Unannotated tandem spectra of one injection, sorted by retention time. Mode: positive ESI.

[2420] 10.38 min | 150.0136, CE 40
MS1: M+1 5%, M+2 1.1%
mz_array: [62.9819,120.0031,150.0138,88.0670,56.0498,61.0107,109.9349,86.9246,73.0681]
intensity_array: [999,960,508,51,48,43,41,39,37]

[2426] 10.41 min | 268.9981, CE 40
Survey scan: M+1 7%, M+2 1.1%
mz_array: [104.9922]
intensity_array: [999]

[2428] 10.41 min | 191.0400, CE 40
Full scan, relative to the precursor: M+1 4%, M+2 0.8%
mz_array: [191.0399,150.0135,120.0031,62.9819,173.0299,174.1916,125.0676,165.8111]
intensity_array: [999,929,885,460,283,55,51,50]

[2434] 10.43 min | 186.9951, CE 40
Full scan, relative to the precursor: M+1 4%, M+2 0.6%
mz_array: [104.9922,86.5168,91.8237,114.4007,56.6717,79.7956,53.7501,57.5052]
intensity_array: [999,47,45,42,40,40,34,34]

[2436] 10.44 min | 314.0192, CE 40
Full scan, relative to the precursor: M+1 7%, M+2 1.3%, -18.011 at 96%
mz_array: [150.0136,120.0031,62.9818]
intensity_array: [999,421,71]

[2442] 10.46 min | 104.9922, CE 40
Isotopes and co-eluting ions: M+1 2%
mz_array: [50.2716,74.3705]
intensity_array: [999,972]

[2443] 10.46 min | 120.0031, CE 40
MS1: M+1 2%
mz_array: [120.0035,74.0600,56.0498]
intensity_array: [999,826,592]

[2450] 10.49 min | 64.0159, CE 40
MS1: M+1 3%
mz_array: [56.5467]
intensity_array: [999]

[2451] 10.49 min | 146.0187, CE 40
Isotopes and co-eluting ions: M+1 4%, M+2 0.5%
mz_array: [104.9921,82.3741,101.3413,103.7856,96.1541,104.7998,138.2992,56.9241,52.5746]
intensity_array: [999,123,123,111,106,105,105,95,90]

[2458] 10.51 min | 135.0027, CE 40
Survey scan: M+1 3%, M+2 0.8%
mz_array: [135.0027,93.4497,66.5863,68.6255]
intensity_array: [999,372,358,350]

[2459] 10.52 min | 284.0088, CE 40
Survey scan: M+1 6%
mz_array: [120.0031]
intensity_array: [999]

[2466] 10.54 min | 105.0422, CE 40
mz_array: [90.8661]
intensity_array: [999]

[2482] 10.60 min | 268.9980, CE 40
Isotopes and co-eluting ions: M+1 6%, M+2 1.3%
mz_array: [104.9922]
intensity_array: [999]

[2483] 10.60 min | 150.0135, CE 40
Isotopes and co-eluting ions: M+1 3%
mz_array: [62.9819,120.0030,150.0136,79.0085,105.9958,137.8618,97.1242,51.0756]
intensity_array: [999,823,435,64,57,57,54,48]

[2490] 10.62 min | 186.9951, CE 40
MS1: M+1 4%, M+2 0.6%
mz_array: [104.9923,135.7335,91.8240,77.3983,57.8576,67.6161,58.8865,60.3997]
intensity_array: [999,48,40,36,32,31,31,30]

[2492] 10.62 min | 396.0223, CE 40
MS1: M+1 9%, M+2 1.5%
mz_array: [150.0136,120.0031]
intensity_array: [999,166]

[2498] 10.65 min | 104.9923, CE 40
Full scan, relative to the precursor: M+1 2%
mz_array: [94.8654,81.3470,74.8097,57.4814,73.9109,63.5607,58.9277]
intensity_array: [999,985,975,860,833,789,776]

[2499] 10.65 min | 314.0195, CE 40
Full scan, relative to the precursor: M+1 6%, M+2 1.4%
mz_array: [150.0135,120.0030,62.9818]
intensity_array: [999,378,72]

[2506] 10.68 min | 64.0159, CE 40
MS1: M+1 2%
mz_array: [50.9008]
intensity_array: [999]

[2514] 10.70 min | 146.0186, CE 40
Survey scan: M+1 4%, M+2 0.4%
mz_array: [104.9922,137.8483,75.9450,117.2268,60.6391,89.6769]
intensity_array: [999,86,85,81,81,69]

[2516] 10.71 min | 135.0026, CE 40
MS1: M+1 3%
mz_array: [135.0028,113.3450,104.9754,63.7557,96.0672,82.5141]
intensity_array: [999,280,268,265,252,250]

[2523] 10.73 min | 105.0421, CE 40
mz_array: [95.3241,77.8397,79.3233,94.0008,63.3482,88.0262,51.5268,52.5850]
intensity_array: [999,956,933,897,830,773,741,677]

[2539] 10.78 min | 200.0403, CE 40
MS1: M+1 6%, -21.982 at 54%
mz_array: [200.0404,155.1273,86.0962,117.9877,62.9817,154.1587,133.0605,118.9955]
intensity_array: [999,99,68,61,56,36,33,26]

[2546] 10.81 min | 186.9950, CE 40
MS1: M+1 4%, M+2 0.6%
mz_array: [104.9921,71.2551,64.7676]
intensity_array: [999,40,37]

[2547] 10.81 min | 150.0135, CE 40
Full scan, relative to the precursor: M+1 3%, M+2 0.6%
mz_array: [62.9818,120.0030,150.0137,70.3729,117.2182,71.6305,121.2503,117.7691,88.4083,60.3533]
intensity_array: [999,920,507,81,79,78,78,75,74,71]

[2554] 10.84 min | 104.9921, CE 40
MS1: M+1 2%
mz_array: [99.6644,94.1002,67.3256,63.9900,61.7961,58.1998,61.5625]
intensity_array: [999,966,887,827,786,750,749]

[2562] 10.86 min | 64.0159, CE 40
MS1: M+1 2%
mz_array: [52.9742,59.9020]
intensity_array: [999,972]

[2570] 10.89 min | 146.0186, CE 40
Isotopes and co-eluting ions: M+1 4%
mz_array: [104.9923,137.2893,124.9521,55.1900,52.7933,53.6033]
intensity_array: [999,164,141,123,122,118]

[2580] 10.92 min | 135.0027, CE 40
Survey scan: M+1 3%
mz_array: [135.0027,113.3632,130.8957,65.1208,62.3293,68.7994]
intensity_array: [999,507,462,411,410,380]

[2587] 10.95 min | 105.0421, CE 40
mz_array: [91.8237,54.5531,97.3962,88.3311,51.0426,62.4148]
intensity_array: [999,684,619,587,550,541]

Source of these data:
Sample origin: Mus musculus
Instrument: Thermo Q Exactive Orbitrap
Run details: extract: 80% methanol; genotype: wild type; strain: Rx-GFP knock-in EB5 embryonic stem cell line; material: embryonic stem cell derived eye organoids; treatment: none (no isotopic labeling); chromatography: HILIC; XBridge BEH Amide (100 x 3.0mm, 3.5um)
Dataset: Natural abundance of isotopic metabolite detection in mouse eye orgnaoids.
